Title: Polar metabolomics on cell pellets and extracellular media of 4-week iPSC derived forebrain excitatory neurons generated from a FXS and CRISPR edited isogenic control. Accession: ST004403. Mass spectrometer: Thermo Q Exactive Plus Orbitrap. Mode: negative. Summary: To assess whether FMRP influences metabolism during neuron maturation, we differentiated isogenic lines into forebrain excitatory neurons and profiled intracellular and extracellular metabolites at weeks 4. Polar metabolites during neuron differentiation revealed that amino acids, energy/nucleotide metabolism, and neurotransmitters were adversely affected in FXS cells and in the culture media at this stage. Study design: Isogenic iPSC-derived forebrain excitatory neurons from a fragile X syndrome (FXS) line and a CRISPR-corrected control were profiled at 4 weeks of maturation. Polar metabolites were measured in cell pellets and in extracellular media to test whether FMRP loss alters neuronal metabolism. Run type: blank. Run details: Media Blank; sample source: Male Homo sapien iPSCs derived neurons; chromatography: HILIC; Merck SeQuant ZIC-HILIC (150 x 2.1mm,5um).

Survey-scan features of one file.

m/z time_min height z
175.062 0.23 2.1e6 -
110.035 0.23 2.0e6 -
162.066 0.23 2.0e6 -
93.008 0.23 2.0e6 -
98.024 0.23 1.9e6 -
90.008 0.23 1.9e6 -
95.024 0.23 1.8e6 -
86.023 0.23 1.7e6 -
144.056 0.23 1.7e6 -
108.019 0.23 1.7e6 -
149.046 0.23 1.7e6 -
121.040 0.23 1.6e6 -
146.071 0.23 1.6e6 -
108.055 0.23 1.6e6 -
198.078 0.23 1.6e6 1
146.035 0.23 1.6e6 -
172.062 0.23 1.6e6 -
177.077 0.23 1.5e6 1
173.046 0.23 1.5e6 -
83.024 0.25 1.3e7 -
82.029 0.25 4.6e6 -
133.051 0.25 3.4e6 1
81.044 0.25 2.7e6 1
187.062 0.28 1.3e6 -
120.056 0.30 5.0e6 -
121.051 0.30 3.2e6 -
189.078 0.30 1.6e6 -
99.019 0.32 2.3e6 -
160.051 0.32 1.3e6 -
114.055 0.37 1.4e6 -
106.040 0.44 3.4e7 1
91.029 0.61 4.9e6 -
121.051 0.64 2.6e6 -
106.040 0.80 3.6e7 1
83.024 0.83 1.2e7 -
91.029 0.83 5.5e6 -
94.979 0.88 1.9e6 -
83.024 0.97 6.2e6 -
99.019 1.00 1.6e6 -
106.040 1.02 2.5e7 -
